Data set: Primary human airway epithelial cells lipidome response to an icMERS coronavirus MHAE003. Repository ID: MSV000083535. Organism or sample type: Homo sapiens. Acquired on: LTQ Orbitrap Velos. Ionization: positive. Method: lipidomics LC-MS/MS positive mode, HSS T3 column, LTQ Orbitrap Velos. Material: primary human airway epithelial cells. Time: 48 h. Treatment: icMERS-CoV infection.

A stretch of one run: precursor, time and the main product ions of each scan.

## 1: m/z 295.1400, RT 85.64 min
mz|Abundance (%)
139.153|6
140.131|23
141.152|8
179.131|9
180.215|31
182.206|9
209.123|2
213.143|3
220.213|11
236.283|3
237.285|15
239.280|10
250.283|3
252.311|3
277.341|100

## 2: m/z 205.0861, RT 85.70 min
mz|Abundance (%)
135.142|6
149.111|96
152.189|2
161.196|24
164.009|54
187.126|100
188.192|19

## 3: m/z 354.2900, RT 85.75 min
mz|Abundance (%)
103.127|100
118.139|48
175.152|62
267.099|4
337.322|29

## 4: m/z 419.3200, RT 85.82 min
mz|Abundance (%)
149.023|34
359.847|3
360.839|100
377.054|3
378.849|3

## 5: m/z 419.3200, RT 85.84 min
mz|Abundance (%)
85.077|12
127.125|47
149.072|16
221.247|3
275.178|100
275.906|2
293.253|25
317.293|2
334.048|4
335.160|3
345.209|4
359.331|9
363.375|3
373.325|3
375.255|2
377.371|2
401.475|17
411.271|3

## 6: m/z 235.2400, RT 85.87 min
mz|Abundance (%)
118.144|100
132.160|9
174.204|3
175.194|7
177.214|2
178.232|13
193.130|11
217.261|11
218.184|4

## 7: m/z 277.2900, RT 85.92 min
mz|Abundance (%)
123.142|5
127.017|2
132.125|100
132.905|3
165.052|3
175.132|5
178.229|6
193.070|5
199.211|6
203.231|8
205.209|5
207.250|8
215.234|3
217.272|18
219.213|20
221.172|10
222.211|3
241.290|4
249.238|3
259.256|43
260.291|15

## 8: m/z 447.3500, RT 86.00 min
mz|Abundance (%)
99.129|17
141.144|75
141.930|4
149.073|6
235.293|6
288.704|19
289.327|85
291.684|2
307.319|31
343.228|5
362.258|4
387.433|8
388.694|3
390.310|2
403.496|3
430.393|11
431.305|100
432.291|5
439.096|5

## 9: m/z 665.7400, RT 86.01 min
mz|Abundance (%)
338.378|1
352.393|18
353.397|5
356.388|2
646.722|8
647.726|5
665.736|100

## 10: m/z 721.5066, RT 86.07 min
mz|Abundance (%)
465.563|13
469.490|12
478.402|13
491.368|12
537.831|15
576.672|12
595.544|31
597.717|50
623.821|22
636.120|38
637.238|22
643.535|28
661.494|38
662.516|13
663.725|28
677.661|15
678.848|13
685.811|14
703.033|42
703.920|100
704.690|41
705.744|12

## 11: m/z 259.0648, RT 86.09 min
mz|Abundance (%)
87.895|5
130.084|7
140.072|9
152.140|5
155.053|5
157.146|20
164.990|5
173.157|12
175.013|6
177.209|12
185.189|100
186.095|14
187.188|7
196.179|6
203.250|35
217.275|29
218.085|9
223.212|13
224.212|7
229.283|35
231.288|25
242.268|27

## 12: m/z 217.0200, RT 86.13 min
mz|Abundance (%)
86.095|4
141.109|5
157.179|100
158.137|28
159.011|3
172.210|5
175.202|14
176.184|13
181.174|6
189.992|3
198.188|4
199.226|52
200.153|8
202.953|3

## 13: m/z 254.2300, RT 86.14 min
mz|Abundance (%)
136.150|3
138.138|100
153.167|20
156.120|15
157.195|9
167.208|3
194.174|57
198.185|12
211.253|15
212.225|29
212.978|3
218.275|3

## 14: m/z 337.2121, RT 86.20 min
mz|Abundance (%)
101.111|13
109.130|13
151.024|14
153.167|21
161.148|16
169.050|16
179.225|28
194.159|17
206.829|14
219.258|21
235.234|30
239.277|16
249.313|40
252.176|23
253.907|14
267.195|13
277.187|76
277.995|24
279.211|89
281.711|21
301.374|65
320.369|100

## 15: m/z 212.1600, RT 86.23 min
mz|Abundance (%)
130.112|10
149.117|8
150.839|5
152.170|100
170.869|5
198.174|4

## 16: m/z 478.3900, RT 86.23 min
mz|Abundance (%)
92.931|2
94.950|2
95.086|3
102.128|5
106.901|2
107.967|4
109.100|3
123.079|2
167.994|6
281.911|3
304.904|16
322.915|40
352.701|3
360.840|32
418.856|7
419.852|100
431.098|2
435.886|2
437.858|6
478.387|9

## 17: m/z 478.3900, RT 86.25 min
mz|Abundance (%)
235.194|7
347.419|8
371.237|7
393.369|37
394.302|11
402.477|9
403.451|6
414.413|7
415.464|13
418.471|27
419.345|23
420.171|30
421.496|21
434.388|14
435.396|8
436.536|9
442.293|14
459.798|19
460.547|100
461.467|96
462.396|6
469.541|9

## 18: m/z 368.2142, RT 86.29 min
mz|Abundance (%)
103.100|12
125.079|15
139.114|13
175.184|12
179.002|15
198.152|17
248.729|10
250.119|13
264.266|11
283.308|35
284.094|13
305.222|11
308.377|100
309.320|32
310.319|54
322.687|34
324.397|29
326.394|20
332.399|25
348.103|18
348.979|13
349.916|100

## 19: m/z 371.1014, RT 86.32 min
mz|Abundance (%)
95.086|3
104.993|2
116.968|43
118.984|4
159.013|3
184.856|3
192.898|3
195.036|100
240.059|3
268.950|6
285.009|24
299.063|2
310.998|3
352.394|32
353.399|10
355.071|2

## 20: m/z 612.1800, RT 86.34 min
mz|Abundance (%)
149.045|16
221.084|21
222.085|6
223.080|7
239.094|14
240.095|5
241.092|5
281.051|5
283.049|5
285.009|14
286.010|5
287.006|11
299.061|12
300.062|5
301.059|13
355.070|63
356.070|38
357.067|100
402.982|7
417.034|12
420.991|7
491.051|5

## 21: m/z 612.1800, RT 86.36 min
mz|Abundance (%)
221.238|7
222.219|2
267.296|2
281.162|4
282.223|3
283.223|6
355.153|57
356.148|42
357.140|100
371.225|3
373.207|7
524.619|3
527.457|8
537.500|2
551.691|3
552.815|6
553.734|2
554.484|3
579.363|11
593.843|11
594.627|9
595.549|10

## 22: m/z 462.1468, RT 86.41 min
mz|Abundance (%)
377.318|2
399.386|2
402.457|2
403.489|3
404.489|2
443.502|4
445.285|100

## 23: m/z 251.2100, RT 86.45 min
mz|Abundance (%)
132.175|3
133.102|4
134.152|3
139.176|11
154.201|100
155.136|4
177.215|4
194.249|27
209.251|8
233.270|36

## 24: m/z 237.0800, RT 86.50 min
mz|Abundance (%)
116.968|35
134.979|4
195.036|100
237.083|11

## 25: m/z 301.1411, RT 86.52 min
mz|Abundance (%)
121.108|3
129.052|4
154.978|6
157.109|3
161.167|7
181.124|4
195.101|7
216.161|7
217.271|5
228.094|4
233.162|3
241.301|41
242.282|2
243.216|19
245.195|15
259.301|11
260.148|4
266.060|4
283.339|100

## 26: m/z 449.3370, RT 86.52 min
mz|Abundance (%)
118.007|80
126.084|64
142.183|67
149.913|77
195.031|100
305.907|65
335.830|81
337.232|82
369.350|79
446.544|75

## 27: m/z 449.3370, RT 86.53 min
mz|Abundance (%)
179.150|6
290.273|6
291.203|15
309.340|5
319.315|7
337.394|6
347.415|5
364.178|13
365.115|8
375.388|6
377.376|9
389.358|29
390.464|6
391.459|16
392.425|6
403.469|10
407.367|6
413.426|11
414.455|5
431.492|100
432.340|22
433.284|33

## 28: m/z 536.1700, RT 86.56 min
mz|Abundance (%)
149.045|48
167.055|20
221.084|10
223.064|10
225.043|4
239.094|6
281.051|53
299.062|100
302.909|5
320.919|12
322.915|6
341.017|6
344.976|24
358.844|8
359.028|14
392.849|4
415.036|35
417.857|37
433.852|3
434.858|3
451.863|5
476.870|24

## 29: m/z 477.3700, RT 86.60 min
mz|Abundance (%)
360.341|7
373.371|10
375.464|9
378.210|17
389.407|8
392.475|13
403.353|20
416.387|9
417.420|33
418.377|15
419.363|60
420.479|19
431.668|13
433.408|7
436.390|7
441.503|15
442.477|10
443.434|8
458.873|15
460.445|100
461.314|14
469.096|6

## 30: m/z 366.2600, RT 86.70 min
mz|Abundance (%)
154.194|26
213.263|4
234.181|6
245.197|6
278.295|5
281.230|17
282.091|12
290.828|6
306.265|38
307.260|22
308.233|23
309.157|20
310.713|7
320.373|11
322.382|5
323.395|10
325.247|6
330.409|5
338.386|5
348.294|100
349.371|51
350.753|5
